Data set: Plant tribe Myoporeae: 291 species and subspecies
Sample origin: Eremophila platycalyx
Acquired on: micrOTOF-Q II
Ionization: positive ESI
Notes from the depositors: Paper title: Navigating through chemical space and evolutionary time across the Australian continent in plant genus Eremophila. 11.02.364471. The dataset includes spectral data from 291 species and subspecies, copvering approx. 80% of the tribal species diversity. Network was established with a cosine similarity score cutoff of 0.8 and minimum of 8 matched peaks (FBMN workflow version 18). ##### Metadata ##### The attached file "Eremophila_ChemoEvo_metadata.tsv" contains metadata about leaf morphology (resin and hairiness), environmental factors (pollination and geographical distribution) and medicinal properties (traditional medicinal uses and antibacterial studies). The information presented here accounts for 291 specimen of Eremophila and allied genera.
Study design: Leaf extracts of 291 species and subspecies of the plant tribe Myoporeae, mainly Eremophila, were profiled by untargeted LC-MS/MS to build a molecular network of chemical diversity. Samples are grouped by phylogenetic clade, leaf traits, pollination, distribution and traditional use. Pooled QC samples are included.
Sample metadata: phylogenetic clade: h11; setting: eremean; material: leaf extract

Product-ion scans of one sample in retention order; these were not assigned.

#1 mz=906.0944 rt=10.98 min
#Product m/z|Relative intensity
621.054|14.1
622.058|100.0
623.057|72.0
623.228|3.1
624.058|12.7
625.074|10.3

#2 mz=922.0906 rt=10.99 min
#Product m/z|Relative intensity
286.128|6.8
539.316|6.3
613.074|5.5
620.067|5.5
621.043|11.4
621.352|6.5
622.056|100.0
623.053|36.8
624.059|9.8
624.154|10.8
639.049|21.6
640.070|8.5
640.125|7.9
641.090|6.9
697.513|5.5
762.580|5.4

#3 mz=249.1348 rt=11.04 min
#Product m/z|Relative intensity
79.058|5.2
81.069|7.2
83.049|100.0
84.051|5.2
91.054|6.1
93.070|10.4
95.084|14.1
100.023|6.2
105.071|8.8
109.068|6.2
111.042|5.5
123.077|5.5
131.082|5.4
134.118|6.2
147.083|7.4
149.084|5.1
157.078|5.2

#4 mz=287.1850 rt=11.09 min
#Product m/z|Relative intensity
168.004|3.8
183.027|5.3
270.052|49.5
271.054|36.1
272.058|5.5
285.077|100.0

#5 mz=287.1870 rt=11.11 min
#Product m/z|Relative intensity
117.064|3.7
131.051|3.3
168.002|8.5
183.028|15.1
270.053|57.8
271.054|35.0
272.058|5.6
285.076|100.0

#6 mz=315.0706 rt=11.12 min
#Product m/z|Relative intensity
119.085|4.3
133.068|4.4
153.156|5.5
163.088|6.1
168.005|11.7
179.078|4.4
181.014|4.8
195.124|4.5
245.987|4.5
266.092|6.2
271.192|4.6
272.059|15.8
300.064|100.0
301.067|22.2

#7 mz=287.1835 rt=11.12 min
#Product m/z|Relative intensity
131.048|10.0
168.005|9.9
183.028|31.0
270.051|53.9
271.053|38.1
285.076|100.0

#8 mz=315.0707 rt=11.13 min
#Product m/z|Relative intensity
133.063|3.3
153.011|3.4
168.002|13.3
171.081|3.1
262.020|3.5
266.059|3.1
272.071|7.1
273.068|3.9
283.056|4.1
300.061|100.0
301.062|25.7
302.065|3.1

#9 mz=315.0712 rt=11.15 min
#Product m/z|Relative intensity
133.065|3.8
168.003|7.1
272.062|8.2
273.075|3.6
283.056|4.1
300.063|100.0
301.067|16.8

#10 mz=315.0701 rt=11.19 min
#Product m/z|Relative intensity
93.071|3.9
133.062|4.0
168.006|7.2
272.065|6.1
272.173|4.1
283.054|3.4
284.059|3.1
300.063|100.0
301.066|19.2

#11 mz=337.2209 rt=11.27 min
#Product m/z|Relative intensity
67.055|30.2
79.055|34.2
81.070|64.6
83.086|25.7
91.054|49.4
93.070|87.8
95.085|71.1
105.070|78.4
107.086|100.0
109.103|35.4
119.085|65.3
121.100|76.1
123.080|25.8
123.117|47.6
125.097|25.0
131.085|70.6
133.102|55.9
135.114|33.3
143.086|38.9
145.102|52.4
147.119|39.6
157.100|42.0
159.115|55.3
161.096|33.3
171.115|36.5
173.132|42.1
185.130|35.7
199.150|26.7

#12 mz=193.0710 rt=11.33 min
#Product m/z|Relative intensity
65.040|15.2
67.053|82.4
68.056|7.3
69.037|10.6
77.038|33.4
79.055|40.9
80.061|6.5
81.031|18.5
81.070|31.0
83.048|10.3
91.054|100.0
93.072|22.1
95.051|41.6
95.084|29.6
103.055|8.2
104.061|8.6
105.070|30.7
107.051|11.2
107.089|9.4
109.030|9.3
116.062|8.7
117.069|16.9
119.086|39.3
121.064|13.8
123.084|9.4
128.062|7.5
133.059|9.0
137.095|10.3

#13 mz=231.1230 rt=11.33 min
#Product m/z|Relative intensity
83.049|100.0
91.057|11.2
93.069|4.2
105.071|7.2
117.068|6.1
119.085|27.9
130.075|4.6
131.084|6.4
135.080|6.5
143.081|8.2
145.102|4.2
147.078|12.1
156.127|5.2
157.142|4.2
161.121|4.5
169.142|4.7
171.082|4.1
171.154|4.5
185.140|5.2
198.098|4.5
213.120|4.8

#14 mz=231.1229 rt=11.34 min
#Product m/z|Relative intensity
83.048|100.0
84.057|4.5
91.054|16.2
105.066|18.1
115.053|5.8
119.084|28.5
129.063|4.7
131.092|6.7
143.086|10.8
145.094|11.0
147.077|23.4
147.119|7.6
157.100|6.0
159.126|9.9
170.101|6.5
171.119|4.5
185.135|7.5

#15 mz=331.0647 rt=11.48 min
#Product m/z|Relative intensity
93.070|25.8
105.070|44.7
123.105|34.2
125.058|29.5
135.041|36.9
175.146|44.7
225.123|30.0
279.174|33.2
313.072|30.0
316.059|100.0
317.058|65.3

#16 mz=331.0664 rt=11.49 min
#Product m/z|Relative intensity
97.062|14.1
131.097|10.7
148.077|10.5
159.112|13.7
183.113|10.5
199.122|9.9
299.061|12.9
304.983|9.9
316.056|100.0
317.041|13.3

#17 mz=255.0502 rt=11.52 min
#Product m/z|Relative intensity
93.067|9.2
95.082|10.5
103.056|13.1
105.036|10.1
108.093|9.2
119.089|10.1
147.044|17.5
153.018|100.0
165.114|12.8
209.060|9.9
214.057|11.1

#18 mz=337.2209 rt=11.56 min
#Product m/z|Relative intensity
79.053|35.0
81.069|83.6
83.084|36.0
91.055|58.0
93.070|80.0
95.086|100.0
105.070|67.1
107.086|72.2
109.101|56.0
119.086|58.6
121.101|62.0
123.116|54.7
131.085|51.6
133.101|58.8
135.080|34.6
135.117|31.9
143.087|35.5
145.103|45.4
147.115|40.5
157.101|41.8
159.114|39.6
161.098|36.9
161.130|31.9
171.116|33.8
173.134|31.9
175.114|33.8
185.131|38.6
199.147|39.4

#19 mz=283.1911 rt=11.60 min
#Product m/z|Relative intensity
77.037|24.2
105.070|13.1
107.083|18.6
119.085|13.9
129.077|13.1
143.084|14.2
153.024|13.4
168.005|17.5
170.098|15.2
179.098|12.9
185.093|16.5
239.183|14.7
270.055|100.0

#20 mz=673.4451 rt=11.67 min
#Product m/z|Relative intensity
95.064|3.1
267.148|6.6
273.224|4.1
283.200|4.3
301.214|15.2
319.228|19.6
320.229|4.4
337.237|100.0
338.238|23.1
339.244|4.2

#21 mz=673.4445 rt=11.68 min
#Product m/z|Relative intensity
301.215|12.7
319.224|24.8
320.231|6.8
337.238|100.0
338.241|24.9

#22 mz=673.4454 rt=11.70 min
#Product m/z|Relative intensity
301.217|10.4
319.227|22.9
320.231|5.4
337.238|100.0
338.242|22.0

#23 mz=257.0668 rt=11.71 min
#Product m/z|Relative intensity
69.008|3.2
83.083|3.6
91.052|3.0
103.054|20.0
104.059|3.9
106.065|3.3
131.049|54.1
132.055|4.8
133.110|3.3
147.116|4.0
151.039|6.8
153.019|100.0
154.020|8.3
171.120|3.0
179.042|3.6
255.063|30.5

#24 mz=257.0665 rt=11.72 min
#Product m/z|Relative intensity
91.054|4.0
103.055|18.0
107.048|3.4
131.049|40.3
132.052|5.5
151.038|3.0
153.019|100.0
154.023|7.6
173.061|4.9
255.066|6.9

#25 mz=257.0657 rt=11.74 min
#Product m/z|Relative intensity
103.055|16.5
107.046|4.0
131.049|46.4
132.053|3.9
151.037|3.3
153.018|100.0
154.022|6.1
173.061|4.5
255.064|3.7

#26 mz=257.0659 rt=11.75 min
#Product m/z|Relative intensity
103.054|15.0
107.046|3.4
131.049|43.8
132.052|3.2
153.018|100.0
154.022|6.2

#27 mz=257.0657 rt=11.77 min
#Product m/z|Relative intensity
103.055|14.4
107.049|3.2
131.049|47.3
132.052|3.3
153.018|100.0
154.021|6.0

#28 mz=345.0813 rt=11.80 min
#Product m/z|Relative intensity
256.073|19.9
257.077|11.6
284.067|42.3
285.075|16.5
300.087|5.7
312.065|65.0
312.182|5.4
313.075|14.0
313.132|9.3
324.834|6.5
329.060|10.7
330.073|100.0
331.072|27.0
332.088|9.9

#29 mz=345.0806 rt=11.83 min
#Product m/z|Relative intensity
135.046|3.5
196.005|3.4
231.104|3.1
244.080|3.5
256.074|26.9
257.070|3.4
281.034|6.4
284.068|58.9
285.071|9.0
286.076|4.9
287.051|4.7
300.062|4.1
301.063|3.5
312.061|78.1
312.164|3.8
313.065|15.2
314.074|6.0
315.042|3.7
329.065|6.7
329.115|3.8
330.074|100.0
331.071|22.4
332.076|6.5

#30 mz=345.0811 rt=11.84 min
#Product m/z|Relative intensity
135.045|4.2
256.073|25.6
281.041|3.9
284.068|69.2
285.076|6.3
286.080|3.4
301.072|3.2
302.073|3.5
312.062|84.9
313.069|10.7
329.063|7.2
330.076|100.0
330.215|4.1
331.076|22.1

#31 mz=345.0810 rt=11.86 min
#Product m/z|Relative intensity
135.045|5.5
255.759|3.3
256.072|29.4
257.067|3.6
284.068|69.0
285.068|8.9
300.060|6.8
301.072|3.3
312.064|59.5
313.069|13.9
329.064|9.3
330.075|100.0
331.078|16.5
332.074|4.3

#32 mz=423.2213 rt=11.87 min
#Product m/z|Relative intensity
81.070|41.5
93.069|92.8
95.085|67.6
105.070|53.7
107.087|100.0
109.101|45.7
119.085|60.6
121.101|62.6
123.079|39.9
123.116|64.3
125.095|51.3
131.086|50.8
133.101|82.0
143.085|44.2
145.100|66.5
147.115|55.9
149.130|32.3
157.101|58.9
159.117|64.6
161.133|48.5
171.115|47.1
173.131|56.6
185.130|44.8
199.149|56.7
255.211|44.3
265.193|49.9
283.205|66.8
301.216|97.7

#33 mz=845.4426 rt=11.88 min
#Product m/z|Relative intensity
255.210|6.5
265.197|4.2
283.206|25.5
284.209|5.1
301.216|100.0
302.220|22.4
319.222|4.4
405.228|62.5
406.226|19.9
423.236|21.0
424.243|4.9

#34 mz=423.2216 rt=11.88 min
#Product m/z|Relative intensity
81.070|59.5
91.054|48.7
93.070|72.2
95.085|67.3
105.069|65.5
107.085|96.6
109.101|56.7
119.086|55.6
121.100|58.9
123.117|58.4
131.086|70.5
133.101|66.1
135.117|50.5
143.086|42.1
145.101|63.7
147.116|64.8
151.111|36.6
159.117|61.7
161.132|40.7
171.117|38.9
173.130|38.9
175.147|40.5
185.131|45.6
199.148|35.5
255.208|48.4
265.197|49.9
283.208|80.1
301.215|100.0

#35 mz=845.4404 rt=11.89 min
#Product m/z|Relative intensity
255.209|6.3
265.197|5.5
283.205|23.6
284.206|4.6
301.216|100.0
302.221|21.7
303.226|3.1
319.225|4.9
405.227|60.1
406.229|15.7
423.240|19.7
424.236|6.0

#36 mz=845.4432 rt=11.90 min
#Product m/z|Relative intensity
255.210|6.6
265.194|5.0
283.205|19.6
284.206|5.0
301.217|100.0
302.218|20.6
319.226|6.1
405.227|61.8
406.232|14.4
423.238|21.3
424.243|5.1

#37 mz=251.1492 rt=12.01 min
#Product m/z|Relative intensity
67.055|12.6
77.036|10.3
79.053|42.7
81.071|32.0
83.049|100.0
84.051|8.4
85.064|39.6
91.054|23.2
93.070|60.1
94.073|7.7
95.088|22.2
97.064|10.7
105.070|27.0
107.050|10.9
107.086|81.7
108.090|6.5
109.098|9.3
111.045|25.7
111.080|12.6
117.068|7.5
119.091|8.1
121.100|33.6
122.102|6.8
131.084|29.8
135.079|18.1
149.097|34.6
150.099|6.7
177.089|8.2

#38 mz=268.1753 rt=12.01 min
#Product m/z|Relative intensity
67.053|14.7
69.009|8.8
79.053|38.7
81.070|23.4
83.049|91.4
85.063|100.0
91.056|10.6
93.071|43.8
95.086|24.5
105.071|22.9
107.084|57.4
109.101|21.5
111.046|32.5
111.078|21.1
121.065|17.8
121.101|43.7
131.086|24.7
133.100|20.3
135.083|36.6
145.098|20.9
149.096|80.6
167.104|45.2
167.190|9.1
171.112|11.7
177.092|13.0
186.127|11.1
191.141|10.8
195.103|21.7

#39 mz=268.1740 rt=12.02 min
#Product m/z|Relative intensity
67.057|8.3
69.069|12.8
79.055|20.8
81.070|25.5
83.049|100.0
85.065|28.4
91.054|11.0
93.069|29.2
95.087|15.7
105.070|15.5
107.085|65.9
111.043|35.6
111.077|9.3
117.070|9.2
119.086|8.2
121.101|38.2
123.116|10.5
131.085|28.3
132.087|8.3
133.104|13.3
135.080|26.0
149.095|69.7
150.098|8.6
151.075|7.0
153.092|11.4
167.106|23.2
177.091|15.2
195.101|22.9

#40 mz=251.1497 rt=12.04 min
#Product m/z|Relative intensity
67.054|17.7
69.034|5.7
77.037|4.8
79.054|25.5
81.070|23.0
83.049|100.0
84.051|12.0
85.065|17.7
91.054|14.9
93.071|36.2
95.085|16.4
97.027|4.3
97.064|9.4
105.069|19.5
107.048|5.1
107.085|49.8
109.099|5.8
111.045|20.7
111.080|7.4
119.086|8.1
121.063|6.4
121.101|23.5
125.060|4.6
131.085|20.5
135.081|15.0
147.077|4.9
149.096|37.7
151.076|4.5

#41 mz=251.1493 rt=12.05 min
#Product m/z|Relative intensity
67.054|9.5
79.054|19.5
81.070|16.5
83.049|100.0
84.052|8.5
85.064|9.0
91.054|11.9
93.070|32.3
95.049|5.5
95.085|9.5
97.030|3.3
97.063|4.9
105.069|14.4
107.050|3.4
107.085|33.1
108.088|4.0
109.098|3.7
111.043|16.1
111.078|5.9
119.085|7.8
121.066|5.4
121.100|17.7
131.085|11.8
133.101|4.4
135.082|8.3
147.079|3.8
149.096|19.0
151.073|5.0

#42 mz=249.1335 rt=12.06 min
#Product m/z|Relative intensity
67.054|7.2
79.054|5.8
81.069|8.1
83.049|100.0
84.052|4.9
91.055|8.8
93.070|12.5
95.050|4.6
95.085|5.7
105.070|8.8
107.086|10.2
111.044|21.1
119.085|11.7
121.064|4.6
121.101|5.6
131.085|5.1
147.080|6.5
149.096|11.0
151.077|3.6

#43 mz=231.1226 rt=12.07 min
#Product m/z|Relative intensity
79.052|5.8
83.049|100.0
84.051|12.8
91.060|12.6
95.085|6.8
105.065|5.3
107.088|7.1
119.085|17.2
131.085|5.5
131.114|7.5
133.097|7.5
143.090|7.3
145.105|6.5
147.076|17.6
149.051|5.9
149.096|5.2
158.104|6.1
185.141|8.4
187.163|7.4

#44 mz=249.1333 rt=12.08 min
#Product m/z|Relative intensity
67.054|7.5
79.054|5.0
81.071|5.3
83.049|100.0
84.052|5.4
91.055|8.3
93.070|10.7
95.049|6.5
95.085|4.4
105.069|11.1
107.085|6.9
109.066|3.6
111.044|24.4
119.085|12.7
121.066|3.1
121.101|4.4
131.086|3.3
147.080|7.3
149.097|8.1
151.076|5.0

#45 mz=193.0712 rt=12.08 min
#Product m/z|Relative intensity
65.039|7.2
67.054|60.4
69.032|11.5
77.038|40.7
79.054|52.6
81.034|6.2
81.069|27.3
91.054|100.0
92.058|8.4
93.071|45.4
95.047|39.7
95.085|16.1
103.055|20.2
104.058|6.2
105.070|32.6
107.052|9.0
107.083|14.9
109.063|7.0
109.099|11.4
116.060|7.8
117.069|14.0
119.086|42.3
121.064|12.8
123.077|5.5
129.075|8.3
132.058|9.6
147.085|9.9
149.094|6.9

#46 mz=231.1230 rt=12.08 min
#Product m/z|Relative intensity
79.068|3.5
83.049|100.0
84.053|13.1
91.052|27.3
93.067|3.6
105.072|7.5
107.084|6.6
119.088|16.6
129.077|6.2
131.088|4.3
132.077|3.9
133.101|3.2
135.076|3.8
135.108|3.6
137.089|5.4
142.076|3.4
143.086|11.1
145.111|8.6
147.079|15.0
156.092|4.1
157.095|3.6
170.110|3.1
171.115|3.5
185.138|5.1
186.135|3.2

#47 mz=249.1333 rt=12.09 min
#Product m/z|Relative intensity
67.054|7.0
79.054|5.1
81.069|4.6
83.049|100.0
84.053|5.5
91.054|7.9
93.070|10.0
95.049|6.4
95.085|4.2
105.069|10.4
107.086|5.0
109.065|5.0
111.044|21.6
119.086|11.4
121.065|4.0
121.101|3.6
131.086|3.1
147.080|7.1
149.096|6.9
151.075|4.8

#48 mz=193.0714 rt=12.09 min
#Product m/z|Relative intensity
65.038|16.5
67.053|92.5
77.038|36.9
78.039|8.0
79.054|33.0
80.057|8.3
81.032|7.7
81.069|24.8
91.055|100.0
93.069|27.3
95.049|34.7
95.085|13.1
103.055|10.9
104.062|7.3
105.072|29.4
107.050|7.9
107.084|7.6
109.026|9.2
109.066|8.9
109.098|12.6
111.043|14.0
117.070|16.3
119.085|53.4
121.064|7.2
123.081|17.0
129.065|11.0
147.081|9.9
149.096|9.3

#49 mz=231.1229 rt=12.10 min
#Product m/z|Relative intensity
67.055|4.6
79.053|5.3
81.069|3.5
83.049|100.0
84.051|11.5
91.056|10.0
93.079|3.3
105.073|9.6
117.072|6.4
119.087|21.8
120.086|6.1
129.067|8.9
131.085|11.7
133.068|4.2
143.087|9.6
144.088|3.4
145.104|6.4
147.080|13.7
148.085|4.0
157.065|3.8
157.113|10.6
161.093|3.4
161.131|4.0
170.112|6.2
171.085|6.7
171.118|6.3
185.134|14.9
213.127|4.6

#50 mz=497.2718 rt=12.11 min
#Product m/z|Relative intensity
83.049|100.0
84.052|5.8
119.087|4.6
121.102|9.4
147.080|10.4
149.096|17.4
151.075|5.7
165.090|10.9
175.075|3.9
193.085|88.0
194.089|9.5
203.141|10.4
211.096|30.2
212.099|3.3
231.137|21.7
232.144|3.9
249.149|20.9
250.153|5.6

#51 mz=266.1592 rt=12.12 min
#Product m/z|Relative intensity
67.054|3.6
83.049|100.0
84.052|4.7
91.056|3.3
93.071|9.2
95.049|7.2
105.069|8.4
107.086|4.8
111.044|21.5
119.085|11.2
121.099|5.9
147.080|12.1
149.095|8.0
151.075|5.5
193.089|3.4
